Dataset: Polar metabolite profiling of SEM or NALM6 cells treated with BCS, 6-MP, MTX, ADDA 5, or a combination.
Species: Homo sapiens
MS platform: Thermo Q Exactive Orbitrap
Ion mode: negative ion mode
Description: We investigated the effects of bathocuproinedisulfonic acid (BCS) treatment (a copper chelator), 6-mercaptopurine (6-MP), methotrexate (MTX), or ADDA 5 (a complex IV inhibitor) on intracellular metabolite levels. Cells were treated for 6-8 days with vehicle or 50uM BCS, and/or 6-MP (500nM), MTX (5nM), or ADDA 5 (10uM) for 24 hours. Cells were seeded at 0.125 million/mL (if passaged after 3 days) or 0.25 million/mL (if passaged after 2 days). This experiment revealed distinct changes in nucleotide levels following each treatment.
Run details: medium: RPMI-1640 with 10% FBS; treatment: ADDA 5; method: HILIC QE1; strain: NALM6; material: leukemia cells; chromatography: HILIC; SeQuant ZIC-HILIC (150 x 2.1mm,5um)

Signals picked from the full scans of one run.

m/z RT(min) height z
157.012 7.04 6.7e5 -
100.040 7.04 6.6e5 -
141.020 7.04 6.5e5 -
396.972 7.04 6.4e5 -
157.124 7.04 6.2e5 -
122.991 7.04 6.1e5 -
114.056 7.04 6.1e5 -
259.046 7.04 6.0e5 -
290.058 7.04 5.7e5 -
108.004 7.04 5.7e5 -
76.970 7.04 5.4e5 -
167.018 7.04 5.2e5 -
170.484 7.04 4.9e5 -
193.008 7.04 4.9e5 -
207.051 7.04 4.6e5 -
274.001 7.04 4.6e5 -
273.977 7.04 4.6e5 -
171.030 7.04 4.5e5 -
242.177 7.04 4.5e5 -
114.020 7.04 4.4e5 -
315.058 7.04 4.4e5 -
82.030 7.04 4.3e5 -
684.959 7.06 9.4e5 -
99.009 7.07 4.7e6 -
281.052 7.07 4.6e6 1
155.993 7.07 1.2e6 -
83.014 7.07 1.1e6 -
226.997 7.07 1.1e6 -
343.052 7.07 1.0e6 -
279.037 7.07 8.3e5 -
311.062 7.07 8.1e5 -
130.999 7.07 4.5e5 -
310.999 7.07 4.4e5 -
277.057 7.12 1.3e6 -
169.008 7.12 5.5e5 -
200.998 7.12 5.0e5 -
139.023 7.12 4.3e5 -
323.043 7.15 4.5e6 1
381.049 7.15 2.9e6 1
175.025 7.15 2.7e6 -
350.042 7.15 2.2e6 -
145.007 7.15 2.1e6 -
259.985 7.15 2.1e6 -
380.065 7.15 2.0e6 -
341.019 7.15 2.0e6 -
353.054 7.15 1.9e6 1
291.053 7.15 1.9e6 -
333.028 7.15 1.9e6 -
369.014 7.15 1.8e6 -
305.033 7.15 1.8e6 1
245.972 7.15 1.7e6 -
229.977 7.15 1.7e6 -
263.058 7.15 1.5e6 1
322.047 7.15 1.4e6 -
331.029 7.15 1.3e6 1
303.034 7.15 1.3e6 -
245.031 7.15 1.2e6 -
229.987 7.15 9.3e5 -
116.007 7.15 9.1e5 -
289.021 7.15 9.1e5 -
198.986 7.15 9.0e5 -
222.992 7.15 8.0e5 -
184.025 7.15 7.9e5 -
323.008 7.15 7.4e5 -
273.026 7.15 6.8e5 -
160.025 7.15 6.7e5 -
304.037 7.15 6.5e5 -
234.062 7.15 6.4e5 -
418.997 7.15 6.4e5 -
479.049 7.15 6.3e5 -
245.044 7.15 6.0e5 -
142.015 7.15 5.9e5 -
379.069 7.15 5.7e5 -
183.007 7.15 5.7e5 -
380.053 7.15 5.6e5 -
263.041 7.15 5.6e5 -
451.055 7.15 5.4e5 -
405.068 7.15 5.2e5 -
321.028 7.15 5.0e5 -
200.986 7.15 4.9e5 -
291.084 7.15 4.7e5 -
378.049 7.15 4.4e5 -
348.057 7.15 4.3e5 -
352.057 7.15 4.1e5 -
226.997 7.18 2.6e6 -
158.994 7.18 2.3e6 -
289.038 7.18 2.0e6 1
311.062 7.18 8.8e5 -
228.994 7.18 7.9e5 -
279.036 7.18 7.0e5 -
226.997 7.26 3.5e6 -
305.016 7.26 2.9e6 1
281.052 7.26 1.6e6 -
307.031 7.26 1.5e6 1
229.977 7.26 1.1e6 -
375.999 7.26 8.6e5 -
222.992 7.26 8.6e5 -
228.994 7.26 8.2e5 -
355.053 7.26 6.5e5 -
319.031 7.26 6.2e5 -
226.013 7.26 6.2e5 -
279.036 7.26 5.5e5 -
288.042 7.26 5.3e5 -
244.023 7.26 5.0e5 -
311.063 7.26 4.8e5 -
91.728 7.26 4.7e5 -
289.021 7.26 4.3e5 -
99.009 7.37 7.1e6 -
158.994 7.37 4.2e6 -
103.004 7.37 4.1e6 -
305.016 7.37 3.0e6 1
309.047 7.37 2.9e6 -
133.014 7.37 2.6e6 -
101.024 7.37 2.5e6 -
216.993 7.37 2.2e6 -
94.981 7.37 2.1e6 -
85.030 7.37 2.0e6 -
196.986 7.37 1.6e6 -
116.983 7.37 1.4e6 -
307.031 7.37 1.3e6 -
184.025 7.37 1.3e6 -
355.052 7.37 1.0e6 1
145.037 7.37 7.6e5 -
72.993 7.37 6.0e5 -
401.058 7.37 4.5e5 -
118.015 7.37 4.1e5 -
306.986 7.39 6.7e6 -
96.970 7.39 6.7e6 -
214.997 7.39 6.5e6 -
226.997 7.39 5.1e6 -
299.022 7.39 4.8e6 1
379.033 7.39 4.7e6 1
197.808 7.39 4.2e6 -
390.037 7.39 3.0e6 -
195.811 7.39 3.0e6 -
98.967 7.39 2.6e6 -
317.033 7.39 2.5e6 -
344.031 7.39 2.5e6 -
199.805 7.39 2.2e6 -
209.031 7.39 2.1e6 -
362.042 7.39 2.0e6 -
202.973 7.39 1.9e6 -
361.023 7.39 1.9e6 1
123.999 7.39 1.9e6 -
333.028 7.39 1.7e6 1
106.996 7.39 1.7e6 -
222.992 7.39 1.7e6 -
112.988 7.39 1.6e6 -
228.994 7.39 1.4e6 -
160.842 7.39 1.3e6 -
313.018 7.39 1.2e6 1
247.046 7.39 1.2e6 -
298.026 7.39 1.2e6 -
206.031 7.39 1.2e6 -
235.046 7.39 1.2e6 -
283.988 7.39 1.1e6 -
249.026 7.39 1.1e6 -
130.981 7.39 1.1e6 -
229.977 7.39 1.1e6 -
155.993 7.39 1.0e6 -
83.014 7.39 1.0e6 -
323.063 7.39 1.0e6 -
378.037 7.39 1.0e6 -
409.044 7.39 9.1e5 -
226.013 7.39 8.7e5 -
130.015 7.39 7.4e5 -
132.868 7.39 7.0e5 -
92.928 7.39 6.9e5 -
166.015 7.39 6.8e5 -
316.036 7.39 6.7e5 -
162.041 7.39 6.7e5 -
301.038 7.39 6.0e5 -
297.006 7.39 5.5e5 -
281.052 7.39 5.3e5 -
308.099 7.39 5.2e5 -
276.988 7.39 5.2e5 -
202.036 7.39 5.0e5 -
269.879 7.39 4.8e5 -
86.001 7.39 4.6e5 -
291.009 7.39 4.4e5 -
349.023 7.39 4.2e5 -
360.026 7.39 4.1e5 -
162.987 7.39 4.0e5 -
297.023 7.39 4.0e5 -
316.068 7.41 8.7e5 1
257.982 7.42 2.2e6 -
88.988 7.42 1.7e6 -
154.999 7.42 1.5e6 -
140.983 7.42 1.4e6 -
402.117 7.42 7.4e5 -
320.063 7.42 5.8e5 -
405.068 7.42 5.1e5 -
144.983 7.42 4.2e5 -
406.044 7.42 4.0e5 1
367.032 7.45 9.3e5 -
152.989 7.45 7.6e5 -
289.021 7.45 6.1e5 -
197.003 7.45 5.2e5 -
273.026 7.45 5.1e5 -
439.149 7.50 7.2e5 1
200.998 7.50 4.8e5 -
391.033 7.52 6.8e6 -
383.048 7.52 4.2e6 -
365.993 7.52 2.0e6 -
390.037 7.52 1.6e6 -
448.124 7.52 4.1e5 1
242.080 7.53 5.8e6 1
96.970 7.53 5.4e6 -
306.986 7.53 5.1e6 -
292.073 7.53 4.3e6 1
183.007 7.53 3.8e6 -
208.986 7.53 3.2e6 -
215.033 7.53 1.7e6 -
231.051 7.53 1.6e6 1
231.062 7.53 1.5e6 -
277.057 7.53 1.5e6 -
319.048 7.53 1.5e6 1
185.004 7.53 1.3e6 -
323.063 7.53 1.2e6 -
152.996 7.53 1.2e6 -
210.983 7.53 1.1e6 -
124.988 7.53 1.0e6 -
142.015 7.53 1.0e6 -
170.010 7.53 7.9e5 -
123.062 7.53 6.8e5 -
134.046 7.53 5.3e5 -
201.041 7.53 5.1e5 -
325.042 7.53 4.2e5 -
226.997 7.55 5.6e6 -
311.063 7.55 4.8e6 -
364.058 7.55 4.7e6 -
506.982 7.55 1.4e6 -
106.996 7.55 1.3e6 -
235.046 7.55 1.1e6 1
195.051 7.55 1.1e6 -
118.051 7.55 1.1e6 -
305.052 7.55 1.0e6 -
130.981 7.55 9.8e5 -
307.031 7.55 8.3e5 -
371.047 7.55 7.9e5 1
155.035 7.55 6.0e5 -
384.051 7.55 5.2e5 -
237.062 7.55 4.7e5 -
311.063 7.63 7.2e6 1
307.031 7.63 2.3e6 1
341.975 7.63 1.6e6 -
309.047 7.63 1.0e6 -
357.069 7.63 9.6e5 -
345.068 7.63 5.6e5 -
281.052 7.63 4.8e5 -
233.067 7.65 5.9e5 -
173.009 7.66 5.4e6 -
98.967 7.66 3.5e6 -
94.981 7.66 3.3e6 -
197.808 7.66 3.1e6 -
101.024 7.66 2.6e6 -
89.025 7.66 2.5e6 -
111.009 7.66 2.3e6 -
85.030 7.66 2.3e6 -
117.019 7.66 2.3e6 -
133.014 7.66 2.1e6 -
190.036 7.66 1.9e6 -
75.009 7.66 1.7e6 -
165.048 7.66 1.6e6 -
325.042 7.66 1.2e6 -
226.013 7.66 1.2e6 -
165.046 7.66 1.2e6 -
305.016 7.66 1.0e6 -
92.928 7.66 9.8e5 -
206.031 7.66 8.6e5 -
72.993 7.66 8.2e5 -
229.977 7.66 7.8e5 -
83.014 7.66 7.6e5 -
217.030 7.66 6.2e5 -
280.973 7.66 6.0e5 -
132.868 7.66 5.6e5 -
353.037 7.66 5.6e5 -
269.015 7.66 5.4e5 -
331.088 7.66 5.0e5 -
355.052 7.66 4.8e5 -
244.023 7.66 4.6e5 -
401.058 7.66 4.3e5 -
319.031 7.66 4.3e5 -
265.057 7.69 7.3e6 -
182.010 7.69 5.3e6 -
257.982 7.69 4.1e6 -
242.080 7.69 3.9e6 -
138.020 7.69 3.3e6 -
169.014 7.69 1.7e6 -
222.999 7.69 1.5e6 -
88.004 7.69 1.5e6 -
139.985 7.69 1.5e6 -
141.020 7.69 1.3e6 -
130.051 7.69 1.3e6 -
422.144 7.69 1.2e6 -
171.007 7.69 1.1e6 -
130.015 7.69 1.1e6 -
142.015 7.69 1.0e6 -
125.024 7.69 1.0e6 -
88.040 7.69 9.4e5 -
353.071 7.69 9.0e5 1
126.020 7.69 8.9e5 -
122.025 7.69 8.5e5 -
113.025 7.69 7.9e5 -
318.096 7.69 6.7e5 -
80.965 7.69 6.7e5 -
333.045 7.69 6.4e5 -
110.025 7.69 6.1e5 -
349.998 7.69 6.1e5 -
83.025 7.69 6.0e5 -
350.976 7.69 5.5e5 -
284.042 7.69 5.4e5 -
168.984 7.69 5.3e5 -
231.062 7.69 5.0e5 -
224.997 7.69 5.0e5 -
484.020 7.69 4.7e5 -
110.991 7.69 4.0e5 -
353.054 7.71 3.3e6 -
94.981 7.79 7.4e6 -
257.982 7.79 6.6e6 -
105.019 7.79 6.6e6 -
96.970 7.79 6.5e6 -
163.025 7.79 6.5e6 -
99.009 7.79 5.7e6 -
563.949 7.79 5.6e6 1
371.020 7.79 5.5e6 1
353.054 7.79 5.0e6 1
364.058 7.79 4.8e6 -
245.031 7.79 4.8e6 1
307.048 7.79 4.7e6 1
111.009 7.79 4.4e6 -
331.073 7.79 4.2e6 1
337.059 7.79 4.1e6 1
255.993 7.79 3.9e6 1
337.042 7.79 3.8e6 1
335.017 7.79 3.6e6 1
208.986 7.79 3.5e6 -
435.079 7.79 3.5e6 1
391.034 7.79 3.3e6 1
335.044 7.79 3.1e6 1
309.064 7.79 2.9e6 -
106.996 7.79 2.8e6 -
291.073 7.79 2.6e6 -
98.967 7.79 2.5e6 -
242.080 7.79 2.4e6 -
133.014 7.79 2.4e6 -
383.065 7.79 2.4e6 1
71.014 7.79 2.3e6 -
335.063 7.79 2.3e6 -
382.966 7.79 2.3e6 1
346.057 7.79 2.2e6 1
291.036 7.79 2.1e6 -
439.091 7.79 2.0e6 1
103.004 7.79 2.0e6 -
247.046 7.79 1.8e6 -
402.014 7.79 1.8e6 1
333.028 7.79 1.8e6 -
261.062 7.79 1.8e6 -
363.038 7.79 1.7e6 -
379.034 7.79 1.6e6 -
277.057 7.79 1.6e6 -
383.048 7.79 1.6e6 1
259.985 7.79 1.5e6 -
311.062 7.79 1.4e6 -
419.065 7.79 1.4e6 1
88.041 7.79 1.4e6 -
229.977 7.79 1.3e6 -
235.046 7.79 1.3e6 -
351.038 7.79 1.2e6 -
269.015 7.79 1.2e6 -
426.938 7.79 1.2e6 -
306.052 7.79 1.2e6 -
226.013 7.79 1.2e6 -
562.954 7.79 1.2e6 -
276.988 7.79 1.2e6 -
352.058 7.79 1.2e6 -
255.233 7.79 1.1e6 -
249.026 7.79 1.1e6 -
319.048 7.79 1.1e6 1
336.063 7.79 1.1e6 -
263.041 7.79 1.1e6 -
287.041 7.79 1.0e6 -
365.994 7.79 1.0e6 -
80.965 7.79 9.7e5 -
321.081 7.79 9.5e5 -
345.028 7.79 9.3e5 -
409.100 7.79 9.2e5 -
334.047 7.79 9.0e5 -
371.047 7.79 8.6e5 -
465.070 7.79 8.2e5 1
283.988 7.79 8.1e5 -
339.996 7.79 8.0e5 -
320.063 7.79 7.9e5 -
334.077 7.79 7.8e5 1
409.044 7.79 7.5e5 -
222.999 7.79 7.2e5 -
438.095 7.79 7.1e5 -
351.495 7.79 7.0e5 -
390.037 7.79 6.9e5 -
382.068 7.79 6.9e5 -
